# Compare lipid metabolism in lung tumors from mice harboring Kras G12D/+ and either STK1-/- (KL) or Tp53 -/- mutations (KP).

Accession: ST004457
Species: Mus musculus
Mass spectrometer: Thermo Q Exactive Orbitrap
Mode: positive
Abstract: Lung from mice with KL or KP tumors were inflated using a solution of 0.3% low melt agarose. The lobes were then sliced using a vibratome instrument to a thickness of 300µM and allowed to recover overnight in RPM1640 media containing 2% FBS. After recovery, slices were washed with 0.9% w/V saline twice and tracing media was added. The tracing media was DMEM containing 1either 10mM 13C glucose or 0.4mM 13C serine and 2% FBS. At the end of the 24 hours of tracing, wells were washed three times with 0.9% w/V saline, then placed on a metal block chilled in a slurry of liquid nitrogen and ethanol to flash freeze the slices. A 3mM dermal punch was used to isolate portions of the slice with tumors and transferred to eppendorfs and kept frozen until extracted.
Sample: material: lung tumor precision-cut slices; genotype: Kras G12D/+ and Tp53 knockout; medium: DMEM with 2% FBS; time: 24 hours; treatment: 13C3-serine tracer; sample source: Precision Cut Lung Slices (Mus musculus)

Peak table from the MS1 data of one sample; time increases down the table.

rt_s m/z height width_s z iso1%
780 844.022 6.6e5 6 - -
780 796.665 6.0e5 11 - -
780 764.522 6.0e5 24 - -
781 894.836 2.4e6 23 1 36
781 974.817 1.6e6 16 1 70
781 562.555 1.6e6 5 1 38
781 846.600 1.5e6 6 1 63
781 870.621 1.4e6 35 - -
781 762.528 7.9e5 26 - -
781 839.553 7.4e5 27 - -
781 878.817 7.4e5 5 - -
781 1573.429 6.5e5 15 - -
781 810.655 6.1e5 6 - -
781 1575.428 6.1e5 21 - -
782 836.614 3.4e6 10 1 60
782 978.850 1.4e6 20 - -
782 951.820 4.7e6 22 1 42
782 813.547 1.4e6 20 - -
782 742.574 1.3e6 15 - -
782 580.566 1.3e6 6 1 51
782 792.567 1.0e6 59 - -
782 1574.428 7.9e5 15 - -
782 859.666 6.9e5 8 - -
783 888.647 2.7e6 7 1 66
783 867.717 1.5e6 20 - -
783 772.696 8.8e5 38 - -
783 868.605 7.3e5 15 - -
783 757.555 6.8e5 21 - -
784 756.591 4.0e6 7 - -
784 805.594 1.5e6 6 - -
784 848.652 1.4e6 12 1 50
784 916.813 1.2e6 16 1 33
784 868.721 1.1e6 9 - -
784 646.540 8.0e5 7 1 48
784 856.775 5.5e5 7 - -
785 812.543 2.5e6 25 - -
785 788.544 1.2e6 18 - -
785 770.650 6.6e5 16 - -
785 655.469 2.2e6 5 1 43
785 1182.842 1.4e6 6 1 82
785 878.684 1.2e6 4 1 52
785 790.693 1.1e6 14 1 62
785 592.530 9.7e5 6 1 46
785 877.795 8.4e5 15 - -
785 886.629 6.2e5 10 - -
786 793.701 2.2e6 17 - -
786 757.594 2.1e6 7 1 25
786 689.644 1.9e6 6 1 51
786 867.657 5.6e5 9 - -
787 572.525 3.5e6 5 1 40
787 810.682 3.3e6 5 - -
787 836.543 1.0e6 29 - -
787 537.487 5.9e6 6 1 35
787 666.579 5.0e6 5 1 49
787 667.529 3.2e6 5 1 51
787 689.511 3.0e6 5 1 46
787 768.589 2.6e6 15 1 52
787 948.733 1.5e6 5 1 74
787 622.540 9.6e5 6 1 50
787 703.645 6.6e5 5 - -
787 694.599 6.4e5 7 1 64
787 815.552 6.2e5 15 - -
788 847.624 1.8e6 21 1 33
788 799.606 1.8e6 9 - -
788 649.518 1.4e6 5 1 44
788 804.625 9.8e5 10 1 62
788 1029.866 7.6e5 17 - -
788 682.554 7.5e5 5 - -
788 854.707 1.3e6 6 1 71
788 1193.825 1.0e6 5 1 63
788 1208.003 9.1e5 5 1 99
788 874.785 6.5e5 21 1 76
789 873.640 1.2e6 16 1 35
789 814.560 7.2e5 7 - -
789 631.470 2.7e6 6 1 50
789 706.575 2.2e6 6 1 53
789 1177.829 9.0e5 6 1 67
789 1004.844 6.8e5 16 - -
790 1122.773 2.6e6 6 1 66
790 857.710 2.0e6 6 1 52
790 915.811 2.0e6 18 - -
790 843.717 6.2e5 15 - -
790 829.678 6.0e5 9 - -
790 846.620 3.2e6 24 - -
790 821.650 1.2e6 12 1 38
791 872.637 2.2e6 36 - -
791 700.608 7.4e5 17 - -
791 606.582 6.0e5 9 - -
791 704.577 5.9e5 16 - -
791 872.616 1.6e6 6 1 56
791 1000.833 1.4e6 19 - -
791 934.821 8.5e5 20 1 65
791 1341.897 7.7e5 7 1 75
791 843.656 7.4e5 9 - -
791 588.571 6.7e5 3 - -
792 974.750 1.7e6 6 1 75
792 587.549 1.5e6 8 1 39
792 589.555 9.6e5 8 - -
792 957.866 6.7e5 17 - -
792 914.663 4.2e6 6 1 61
